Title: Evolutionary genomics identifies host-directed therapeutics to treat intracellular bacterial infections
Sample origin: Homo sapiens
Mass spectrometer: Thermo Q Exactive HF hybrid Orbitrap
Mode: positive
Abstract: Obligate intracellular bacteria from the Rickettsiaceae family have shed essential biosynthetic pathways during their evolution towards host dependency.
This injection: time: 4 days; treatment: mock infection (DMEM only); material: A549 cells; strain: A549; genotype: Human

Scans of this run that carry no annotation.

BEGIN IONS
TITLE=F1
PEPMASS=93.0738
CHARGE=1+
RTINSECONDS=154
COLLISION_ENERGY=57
51.0232 91
53.8586 95
65.8628 100
83.9781 99
END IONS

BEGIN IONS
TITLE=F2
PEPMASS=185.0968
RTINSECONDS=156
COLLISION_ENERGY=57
57.9350 36
58.0701 11
58.9428 22
75.9453 11
82.0700 4
84.9455 4
93.9563 4
98.9613 6
100.0805 18
102.9561 5
110.0649 100
110.0759 16
114.9561 32
115.9639 24
116.9718 69
117.9796 55
132.9667 17
133.9747 3
139.9879 10
140.9962 3
143.9595 4
161.9696 19
END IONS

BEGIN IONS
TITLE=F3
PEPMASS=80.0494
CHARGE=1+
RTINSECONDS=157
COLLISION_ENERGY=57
53.0388 3
80.0495 100
END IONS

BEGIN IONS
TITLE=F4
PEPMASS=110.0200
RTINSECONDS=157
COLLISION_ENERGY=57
58.0701 67
82.0700 32
87.0040 62
100.0805 100
END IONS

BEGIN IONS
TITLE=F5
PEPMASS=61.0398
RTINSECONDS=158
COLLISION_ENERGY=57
61.0398 100
END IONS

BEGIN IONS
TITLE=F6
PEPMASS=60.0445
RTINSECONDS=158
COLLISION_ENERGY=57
60.0445 100
60.0809 7
END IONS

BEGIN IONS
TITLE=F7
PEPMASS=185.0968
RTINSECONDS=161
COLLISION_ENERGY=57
56.9425 3
57.9350 38
58.0702 10
58.9428 22
75.9455 10
93.9557 4
98.9614 4
100.0804 17
102.9560 5
110.0649 100
110.0758 14
114.9563 27
115.9640 19
116.9719 61
117.9797 45
132.9668 15
133.9744 7
139.9878 7
143.9588 5
161.9696 21
185.0932 5
END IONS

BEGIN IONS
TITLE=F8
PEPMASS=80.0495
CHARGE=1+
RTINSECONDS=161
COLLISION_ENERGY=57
53.0388 4
80.0495 100
END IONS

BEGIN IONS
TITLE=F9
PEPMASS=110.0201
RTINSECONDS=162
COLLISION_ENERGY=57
51.0232 11
58.0703 45
72.9372 14
82.0701 20
87.0040 45
100.0804 100
END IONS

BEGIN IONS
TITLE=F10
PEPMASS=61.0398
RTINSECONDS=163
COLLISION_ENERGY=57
61.0398 100
END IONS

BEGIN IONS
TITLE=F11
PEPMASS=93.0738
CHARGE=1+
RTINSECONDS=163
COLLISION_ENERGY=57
53.7026 100
59.2510 89
END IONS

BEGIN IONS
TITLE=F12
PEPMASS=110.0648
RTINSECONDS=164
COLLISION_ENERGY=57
57.9003 11
58.0702 35
82.0699 15
87.0042 44
91.9386 14
100.0805 100
110.0658 57
END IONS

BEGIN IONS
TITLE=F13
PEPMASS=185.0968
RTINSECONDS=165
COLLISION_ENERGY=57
57.9350 24
58.0702 10
58.9429 15
75.9453 6
98.9614 5
100.0806 19
110.0649 100
110.0759 13
114.9562 20
115.9640 11
116.9719 54
117.9797 31
132.9667 10
133.9743 4
139.9885 4
161.9696 14
END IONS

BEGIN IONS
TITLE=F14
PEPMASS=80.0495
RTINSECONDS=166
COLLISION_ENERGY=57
53.0388 4
80.0495 100
END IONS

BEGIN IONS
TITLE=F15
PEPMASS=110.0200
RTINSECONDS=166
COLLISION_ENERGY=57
58.0700 59
67.8920 9
82.0700 27
87.0042 26
100.0804 100
END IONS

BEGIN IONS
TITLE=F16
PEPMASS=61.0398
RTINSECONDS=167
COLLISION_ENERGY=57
61.0398 100
END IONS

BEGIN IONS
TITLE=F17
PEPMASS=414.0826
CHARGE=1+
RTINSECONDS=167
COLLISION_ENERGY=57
55.9346 13
58.0701 19
72.9372 15
86.0650 18
88.9142 31
98.0968 15
98.1356 12
100.0808 19
106.9249 13
110.0647 100
123.0966 39
186.0032 20
197.0419 17
213.0370 27
231.0500 13
247.0223 13
248.0036 21
255.0300 54
299.0193 17
324.1047 95
370.0949 26
414.0802 21
END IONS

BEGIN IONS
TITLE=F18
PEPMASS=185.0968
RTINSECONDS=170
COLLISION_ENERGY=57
57.9350 12
58.0701 10
58.9428 8
100.0805 17
110.0649 100
110.0759 14
114.9563 8
115.9637 5
116.9719 22
117.9798 15
132.9670 5
161.9693 6
END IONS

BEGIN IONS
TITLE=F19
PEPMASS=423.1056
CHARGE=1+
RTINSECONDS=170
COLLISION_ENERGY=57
55.9345 14
58.0700 10
82.0700 6
86.0648 13
100.0803 13
110.0647 49
110.0758 12
123.0965 40
156.0155 11
156.9163 4
213.0361 13
240.2314 10
335.0812 7
335.1260 100
337.1045 6
END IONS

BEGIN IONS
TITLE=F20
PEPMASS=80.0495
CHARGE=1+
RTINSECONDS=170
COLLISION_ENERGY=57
53.0389 4
80.0495 100
END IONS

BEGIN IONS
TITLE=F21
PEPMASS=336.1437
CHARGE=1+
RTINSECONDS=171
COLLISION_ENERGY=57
80.0633 17
87.1223 18
100.0460 17
145.0472 21
189.0546 34
201.0745 17
227.0706 43
239.1676 18
245.0818 41
263.0910 19
301.1066 100
336.1401 27
END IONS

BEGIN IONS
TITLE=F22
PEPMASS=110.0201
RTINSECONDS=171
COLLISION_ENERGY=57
51.0233 8
52.0192 4
52.0297 6
58.0702 61
79.9813 4
82.0699 27
86.0649 8
87.0041 11
100.0806 100
END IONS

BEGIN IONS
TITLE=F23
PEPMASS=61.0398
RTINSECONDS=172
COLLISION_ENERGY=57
61.0398 100
END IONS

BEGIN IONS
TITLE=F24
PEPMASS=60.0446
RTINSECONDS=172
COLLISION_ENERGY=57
60.0446 100
60.0809 8
END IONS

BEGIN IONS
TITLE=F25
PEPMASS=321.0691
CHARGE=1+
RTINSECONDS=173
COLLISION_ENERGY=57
76.0283 10
86.0649 18
100.0811 12
110.0648 100
156.0159 22
215.0149 28
227.0169 16
236.0528 87
247.9884 13
END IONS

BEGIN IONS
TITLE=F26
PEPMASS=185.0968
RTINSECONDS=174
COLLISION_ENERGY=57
57.9350 5
58.0701 8
82.0701 3
100.0806 13
110.0649 100
114.9562 4
116.9719 10
117.9797 7
END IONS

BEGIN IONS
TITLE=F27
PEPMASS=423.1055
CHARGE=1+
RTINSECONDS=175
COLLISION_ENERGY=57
55.9346 13
58.0702 10
72.9375 5
86.0648 17
96.0858 6
100.0807 17
110.0649 58
110.0759 15
123.0966 36
156.0163 8
188.0063 7
205.0111 4
206.0162 4
213.0371 10
215.0162 4
231.0474 3
240.2309 8
335.1263 100
337.1050 3
353.1385 4
367.1119 4
423.1067 7
END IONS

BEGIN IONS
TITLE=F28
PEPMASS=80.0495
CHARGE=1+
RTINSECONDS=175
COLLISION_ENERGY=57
53.0389 4
80.0495 100
END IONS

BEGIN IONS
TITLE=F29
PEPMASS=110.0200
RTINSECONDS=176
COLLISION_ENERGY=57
51.0231 9
52.0293 11
58.0701 61
82.0699 28
86.0647 8
87.0038 11
100.0805 100
END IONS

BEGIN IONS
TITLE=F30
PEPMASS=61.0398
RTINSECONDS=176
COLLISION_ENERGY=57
53.0234 1
61.0398 100
END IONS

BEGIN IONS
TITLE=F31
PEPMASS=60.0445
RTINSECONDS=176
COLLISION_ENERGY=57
60.0446 100
60.0810 8
END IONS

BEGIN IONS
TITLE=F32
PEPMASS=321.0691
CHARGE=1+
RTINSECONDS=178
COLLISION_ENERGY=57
83.9695 10
88.9341 8
95.1276 8
100.0803 8
101.9632 11
110.0648 100
156.0157 14
165.1785 7
215.0157 15
227.0155 14
233.0265 12
236.0527 65
258.8040 9
END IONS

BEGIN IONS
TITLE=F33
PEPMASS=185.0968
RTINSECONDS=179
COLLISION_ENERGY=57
57.9350 11
58.0702 8
58.9428 7
75.9454 3
100.0805 16
110.0649 100
114.9563 7
115.9638 4
116.9719 18
117.9797 12
132.9668 4
161.9697 5
END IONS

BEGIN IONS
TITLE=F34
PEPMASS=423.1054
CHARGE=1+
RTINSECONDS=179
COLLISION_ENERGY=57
55.9346 7
57.0550 4
58.0700 7
62.0723 4
83.9789 5
86.0648 13
90.9475 6
96.0860 5
100.0804 13
101.9636 5
110.0648 45
110.0754 7
123.0965 34
156.0150 11
188.0051 4
213.0361 11
240.2327 5
335.1264 100
353.1377 10
379.1180 5
END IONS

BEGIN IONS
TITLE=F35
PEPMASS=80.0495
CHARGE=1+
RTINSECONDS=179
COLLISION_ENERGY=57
53.0388 4
80.0495 100
END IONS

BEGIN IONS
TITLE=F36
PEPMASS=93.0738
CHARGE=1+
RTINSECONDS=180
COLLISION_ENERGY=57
50.9111 90
51.9258 93
70.3549 90
76.8325 100
END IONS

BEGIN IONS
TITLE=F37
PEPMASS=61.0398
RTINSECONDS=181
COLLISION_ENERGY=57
61.0398 100
END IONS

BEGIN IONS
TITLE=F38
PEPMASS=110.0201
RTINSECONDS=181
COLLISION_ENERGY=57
58.0701 55
82.0699 24
87.0039 14
100.0804 100
END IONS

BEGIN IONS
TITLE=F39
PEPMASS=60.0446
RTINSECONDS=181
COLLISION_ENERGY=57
56.1493 1
60.0446 100
END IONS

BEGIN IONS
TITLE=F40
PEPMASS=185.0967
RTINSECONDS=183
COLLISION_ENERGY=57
57.9350 26
58.0700 7
58.9430 14
75.9452 8
100.0804 15
102.9561 3
110.0649 100
114.9563 20
115.9638 13
116.9719 51
117.9798 36
132.9669 12
133.9743 4
139.9879 6
143.9585 3
161.9694 12
END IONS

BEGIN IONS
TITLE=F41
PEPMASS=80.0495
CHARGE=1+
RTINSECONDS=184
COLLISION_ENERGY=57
53.0388 4
80.0495 100
END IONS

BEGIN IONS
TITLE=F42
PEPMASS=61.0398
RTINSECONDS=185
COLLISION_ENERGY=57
57.7998 2
61.0398 100
END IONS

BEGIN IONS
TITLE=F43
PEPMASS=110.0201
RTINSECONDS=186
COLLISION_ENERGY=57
83.0711 42
87.0038 65
100.0806 100
END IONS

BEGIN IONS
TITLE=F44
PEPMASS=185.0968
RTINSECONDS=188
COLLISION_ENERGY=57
57.9350 45
58.9429 28
75.9455 10
93.9559 7
98.9615 7
100.0806 9
102.9564 7
110.0650 47
113.9637 6
114.9564 35
115.9641 27
116.9719 100
117.9797 68
121.0757 5
132.9670 22
133.9743 6
139.9879 11
140.9957 4
143.9601 6
161.9694 32
167.0811 5
185.0939 4
END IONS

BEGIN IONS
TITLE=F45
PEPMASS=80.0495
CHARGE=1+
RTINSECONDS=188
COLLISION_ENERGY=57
53.0388 4
80.0495 100
END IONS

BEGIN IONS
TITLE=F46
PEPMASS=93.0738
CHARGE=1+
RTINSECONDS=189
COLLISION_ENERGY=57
65.4573 77
75.7918 77
75.7984 83
80.1503 100
84.8878 84
END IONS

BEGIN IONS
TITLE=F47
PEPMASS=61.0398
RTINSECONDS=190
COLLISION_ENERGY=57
53.8672 2
56.7006 2
61.0398 100
END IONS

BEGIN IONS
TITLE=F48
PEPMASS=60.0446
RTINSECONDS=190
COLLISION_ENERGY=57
60.0445 100
60.0810 6
END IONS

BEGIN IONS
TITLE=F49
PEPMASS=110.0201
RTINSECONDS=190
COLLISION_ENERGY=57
70.1035 38
87.0043 90
100.0807 100
END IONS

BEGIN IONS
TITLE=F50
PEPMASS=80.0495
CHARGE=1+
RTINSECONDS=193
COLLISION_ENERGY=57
53.0388 4
80.0495 100
END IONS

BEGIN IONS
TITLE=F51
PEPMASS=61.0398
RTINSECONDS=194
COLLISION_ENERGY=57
61.0398 100
END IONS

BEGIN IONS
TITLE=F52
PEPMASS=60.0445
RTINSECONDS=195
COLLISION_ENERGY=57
54.0424 1
60.0446 100
END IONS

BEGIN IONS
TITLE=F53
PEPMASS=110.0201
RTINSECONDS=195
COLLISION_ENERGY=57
78.0275 35
87.0040 100
END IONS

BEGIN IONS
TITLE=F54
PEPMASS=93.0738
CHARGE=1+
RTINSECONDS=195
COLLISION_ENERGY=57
67.6227 90
70.7431 100
80.6297 74
END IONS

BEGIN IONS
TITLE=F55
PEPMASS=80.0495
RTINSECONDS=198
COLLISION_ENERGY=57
53.0388 3
80.0495 100
END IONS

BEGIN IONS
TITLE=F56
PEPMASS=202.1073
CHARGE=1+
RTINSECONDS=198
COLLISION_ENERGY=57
55.0180 8
57.0701 14
67.0543 20
69.0700 12
70.0287 21
72.0444 22
73.0284 15
85.0649 6
95.0489 13
98.0235 23
100.0391 8
113.0596 6
116.0341 31
124.0758 24
131.0722 6
132.9683 6
142.0859 27
160.0968 13
174.0912 30
174.1097 6
184.0968 33
202.1057 100
END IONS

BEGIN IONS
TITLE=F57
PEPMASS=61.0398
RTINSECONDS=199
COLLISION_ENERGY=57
58.6805 2
61.0398 100
END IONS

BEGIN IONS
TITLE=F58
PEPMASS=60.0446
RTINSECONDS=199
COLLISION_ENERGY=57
54.2504 1
60.0445 100
END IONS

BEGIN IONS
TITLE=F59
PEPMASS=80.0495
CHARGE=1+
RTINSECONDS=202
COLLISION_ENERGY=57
53.0388 4
80.0495 100
END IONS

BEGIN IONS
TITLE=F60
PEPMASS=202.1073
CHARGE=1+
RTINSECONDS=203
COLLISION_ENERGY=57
55.0181 10
56.0132 7
57.0702 7
67.0544 17
69.0701 10
70.0288 21
72.0445 17
73.0285 16
86.0962 7
95.0490 14
98.0240 20
100.0394 6
113.0595 6
116.0343 26
124.0758 23
132.9697 6
142.0863 25
160.0973 9
174.0914 23
174.1101 6
184.0970 34
202.1057 100
END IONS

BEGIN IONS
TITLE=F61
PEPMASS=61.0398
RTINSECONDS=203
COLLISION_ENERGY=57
60.3117 2
61.0398 100
END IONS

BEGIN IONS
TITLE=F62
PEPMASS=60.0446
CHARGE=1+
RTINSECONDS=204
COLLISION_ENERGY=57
53.1319 2
60.0446 100
END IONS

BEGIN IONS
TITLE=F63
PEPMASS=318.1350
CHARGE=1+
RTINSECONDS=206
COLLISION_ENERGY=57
82.0393 4
83.9778 6
129.0717 43
158.0991 7
168.0834 5
174.0936 5
186.0934 13
219.9979 4
228.1037 24
246.1145 100
272.1301 8
318.1347 9
END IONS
